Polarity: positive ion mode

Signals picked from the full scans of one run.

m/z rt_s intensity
114.972 600 9.1e0
183.083 601 1.5e1
142.957 601 1.0e1
185.988 602 1.5e1
137.986 602 7.1e0
169.977 602 1.7e1
241.890 603 2.8e1
199.990 603 7.1e0
112.520 604 1.7e1
186.963 605 5.0e1
115.969 605 2.6e1
113.015 605 1.6e1
165.982 605 1.1e1
142.991 605 8.1e0
143.963 606 2.0e1
149.951 606 1.0e1
201.014 607 1.9e1
145.927 607 9.4e0
182.985 607 3.1e1
184.990 607 2.2e1
117.960 608 1.1e1
137.967 608 1.1e1
101.503 608 9.1e0
117.953 608 7.7e0
241.887 609 3.1e1
111.983 609 2.2e1
415.201 609 8.1e0
135.116 610 1.2e1
101.972 610 7.5e0
182.190 610 7.1e0
497.308 610 3.7e1
694.400 611 4.3e1
261.223 611 2.2e1
102.096 611 1.4e1
367.146 611 4.5e1
730.279 611 3.6e1
659.361 611 3.1e1
143.959 611 2.0e1
100.011 611 7.8e0
169.975 612 1.5e1
110.519 612 1.2e1
695.398 612 1.3e1
110.020 613 4.7e1
139.989 613 3.3e1
112.517 613 1.7e1
102.092 613 1.3e1
243.882 613 1.1e1
142.971 613 1.1e1
111.523 614 2.9e1
154.999 614 2.6e1
100.014 614 9.1e0
101.508 614 8.7e0
117.959 615 1.1e1
171.994 615 9.1e0
184.984 616 2.4e1
201.010 616 2.1e1
113.018 616 1.4e1
114.973 616 1.7e1
112.959 616 1.5e1
659.365 617 2.9e1
140.995 617 1.9e1
381.265 617 1.5e1
102.509 617 7.4e0
139.990 618 3.2e1
477.275 618 1.5e1
102.090 618 1.3e1
117.963 618 1.2e1
337.239 619 2.0e1
102.096 619 1.5e1
114.970 619 1.1e1
130.004 619 7.1e0
154.997 620 3.0e1
677.391 621 7.1e0
241.889 621 3.0e1
147.966 621 8.2e0
146.982 622 1.0e1
125.969 622 9.1e0
153.980 622 9.1e0
128.956 623 4.1e1
143.962 623 2.8e1
111.519 623 2.7e1
111.985 624 2.5e1
258.887 624 1.2e1
346.292 624 1.4e1
100.014 624 1.1e1
159.966 625 1.5e1
111.523 626 2.7e1
140.957 626 1.1e1
114.974 627 9.5e0
186.961 627 5.2e1
262.223 627 1.1e1
704.843 627 9.1e0
706.845 627 7.1e0
659.361 628 4.3e1
261.226 628 3.8e1
695.398 628 2.9e1
115.967 628 2.7e1
366.153 628 2.4e1
704.330 628 9.9e0
101.007 628 8.1e0
367.149 628 5.3e1
335.261 628 5.0e1
368.149 628 2.3e1
677.364 628 1.7e1
171.994 628 1.5e1
262.236 629 1.3e1
705.333 629 1.7e1
130.009 630 8.1e0
702.367 630 7.1e0
112.520 630 1.5e1
169.976 630 1.5e1
165.987 630 1.3e1
145.955 631 1.5e1
111.519 631 2.5e1
101.071 631 9.1e0
113.015 632 1.7e1
144.982 632 7.5e0
115.964 632 2.4e1
365.644 632 7.3e0
477.277 633 4.1e1
186.960 634 4.4e1
153.981 634 8.5e0
478.271 634 8.1e0
111.985 634 2.0e1
367.644 634 1.6e1
115.968 635 2.9e1
130.971 636 3.3e1
102.093 636 1.2e1
677.381 636 1.0e1
117.956 636 1.4e1
286.622 637 9.1e0
110.018 637 4.3e1
492.272 637 2.1e1
700.360 637 1.5e1
143.963 638 2.7e1
113.014 638 1.9e1
112.516 638 1.6e1
114.967 638 1.0e1
366.153 639 8.7e0
184.990 639 2.2e1
142.965 639 1.1e1
731.291 640 2.5e1
140.993 640 1.8e1
139.991 642 3.3e1
101.069 642 8.8e0
176.976 642 8.1e0
111.982 642 2.8e1
184.989 642 2.4e1
699.366 643 3.3e1
730.284 643 5.5e1
100.014 643 1.0e1
477.289 644 1.9e1
142.965 644 1.2e1
100.010 644 1.0e1
101.073 644 9.9e0
165.988 644 9.1e0
261.220 644 2.9e1
143.967 644 2.7e1
115.967 645 2.9e1
303.881 645 9.1e0
182.193 645 7.1e0
143.959 646 2.4e1
102.093 646 1.6e1
117.966 646 1.3e1
140.993 647 1.6e1
241.887 648 2.5e1
130.009 648 7.1e0
114.971 648 1.2e1
154.989 649 2.5e1
130.967 650 4.2e1
303.893 650 1.3e1
139.989 651 3.2e1
100.014 651 1.0e1
176.975 651 8.1e0
113.017 652 2.1e1
278.219 652 1.8e1
186.959 653 4.9e1
115.962 653 2.7e1
112.958 653 2.0e1
303.879 654 1.6e1
520.256 655 1.1e1
114.967 655 9.1e0
145.953 656 2.0e1
185.986 657 1.0e1
113.016 657 1.5e1
171.994 657 1.3e1
278.226 658 1.9e1
112.518 658 1.9e1
130.967 659 3.3e1
184.985 659 2.9e1
154.993 659 2.5e1
141.000 660 2.4e1
111.521 661 3.0e1
140.996 661 2.0e1
112.961 661 1.9e1
243.884 662 1.6e1
101.510 662 8.1e0
487.260 662 2.1e1
138.981 662 1.0e1
115.964 663 3.3e1
117.960 663 1.8e1
527.223 663 1.2e1
101.008 663 8.1e0
130.007 663 7.1e0
241.884 664 2.6e1
469.230 664 1.1e1
505.258 665 2.4e1
158.001 665 1.4e1
111.984 665 1.0e1
149.952 666 8.1e0
169.981 667 1.4e1
165.983 668 1.2e1
577.283 668 8.5e0
101.072 668 9.1e0
201.004 669 1.6e1
102.091 669 1.1e1
128.955 669 3.5e1
115.969 670 2.6e1
487.256 670 1.7e1
117.959 670 1.2e1
149.962 670 7.1e0
182.988 670 2.7e1
580.278 670 1.5e1
412.221 671 7.6e0
128.952 671 4.3e1
632.189 671 1.6e1
154.991 672 2.7e1
142.969 672 7.2e0
102.094 672 1.2e1
110.520 673 7.1e0
110.016 674 3.4e1
579.283 675 4.7e1
632.205 675 1.4e1
171.993 676 9.3e0
139.991 676 4.1e1
142.993 676 1.2e1
505.260 677 2.3e1
558.169 677 1.0e1
165.982 677 9.1e0
112.966 678 1.7e1
100.011 678 1.8e1
111.988 678 1.4e1
186.964 679 4.4e1
101.009 679 9.1e0
143.960 679 3.0e1
579.291 680 4.1e1
102.092 680 1.6e1
354.276 680 1.6e1
184.987 680 3.0e1
165.987 680 1.2e1
637.203 680 8.8e0
126.968 680 8.1e0
101.069 681 1.6e1
139.987 681 4.2e1
112.517 681 2.1e1
124.957 681 7.1e0
125.963 682 8.5e0
469.239 682 3.7e1
110.019 683 4.7e1
111.521 683 2.9e1
620.298 683 7.1e0
353.267 684 3.7e1
111.979 684 1.9e1
287.630 684 1.5e1
144.991 684 8.1e0
527.245 684 1.4e1
100.008 684 1.1e1
201.007 685 1.3e1
145.951 685 1.2e1
138.975 685 9.1e0
128.953 685 3.8e1
184.981 685 2.6e1
635.205 685 2.3e1
110.517 685 7.1e0
112.520 686 1.9e1
223.992 686 1.2e1
101.075 687 1.1e1
112.961 687 2.0e1
581.283 687 1.4e1
117.958 687 1.1e1
287.634 687 1.0e1
241.888 689 2.4e1
100.011 689 1.6e1
155.003 690 2.6e1
354.281 690 3.4e1
261.224 690 3.0e1
201.009 690 1.5e1
497.314 691 1.4e1
412.210 691 1.4e1
223.990 691 8.1e0
114.970 691 1.1e1
407.202 691 7.1e0
139.988 692 4.8e1
140.997 692 1.9e1
130.967 693 2.5e1
101.068 693 9.5e0
138.984 693 8.3e0
507.271 694 1.8e1
115.968 695 3.2e1
145.954 695 1.4e1
597.312 695 1.9e1
144.975 695 7.1e0
153.984 695 7.1e0
143.963 696 3.5e1
112.519 696 2.2e1
111.971 696 9.1e0
159.962 696 8.1e0
333.247 696 4.4e1
537.302 696 3.2e1
145.949 697 1.7e1
452.239 697 1.7e1
117.964 697 1.1e1
139.992 697 4.2e1
334.247 697 1.7e1
201.004 697 1.6e1
111.982 698 1.4e1
241.893 698 2.3e1
633.173 699 9.5e0
128.952 699 3.2e1
100.013 699 1.2e1
527.223 699 1.1e1
488.248 700 1.7e1
546.364 700 7.1e0
140.993 700 1.7e1
169.977 700 1.2e1
101.508 700 9.1e0
241.883 701 2.4e1
538.291 702 7.7e0
112.519 703 2.0e1
579.293 703 4.2e1
184.981 703 3.2e1
579.285 704 3.9e1
185.990 704 8.1e0
101.072 704 1.2e1
110.519 704 9.1e0
163.985 704 8.1e0
165.983 705 1.3e1
245.890 705 8.1e0
186.962 705 3.4e1
184.985 706 3.1e1
101.505 706 8.1e0
522.287 706 4.4e1
279.236 706 3.1e1
113.016 706 2.4e1
140.997 706 2.1e1
280.236 706 1.2e1
182.971 707 3.7e1
157.994 707 1.1e1
115.965 709 3.0e1
165.987 709 2.0e1
498.387 709 8.1e0
597.304 709 1.6e1
137.964 710 1.0e1
101.508 710 9.1e0
115.962 711 3.2e1
144.983 711 1.2e1
471.253 711 1.6e1
111.984 711 1.5e1
128.951 712 3.1e1
507.274 712 1.7e1
182.980 713 3.1e1
522.276 713 4.2e1
489.265 713 2.2e1
143.962 714 2.9e1
140.994 714 2.3e1
335.257 714 4.3e1
572.432 714 2.0e1
496.342 715 2.3e1
528.416 715 3.6e1
101.511 715 9.1e0
484.384 716 4.9e1
241.883 716 3.4e1
512.407 716 9.1e0
117.960 717 1.9e1
140.956 717 1.1e1
137.964 717 7.1e0
241.888 717 3.1e1
511.375 717 1.0e1
125.966 717 9.1e0
423.332 718 3.2e1
151.954 718 8.1e0
497.360 718 8.1e0
410.345 718 4.6e1
111.521 718 3.7e1
291.255 718 2.8e1
111.980 718 1.6e1
424.363 719 5.0e1
184.987 719 4.2e1
445.317 719 4.1e1
169.978 719 1.1e1
396.337 720 4.9e1
153.986 720 1.2e1
115.966 720 3.5e1
130.968 720 2.2e1
446.325 720 1.3e1
542.419 720 9.1e0
528.409 721 2.5e1
454.375 722 2.7e1
586.431 723 8.4e0
396.329 724 4.2e1
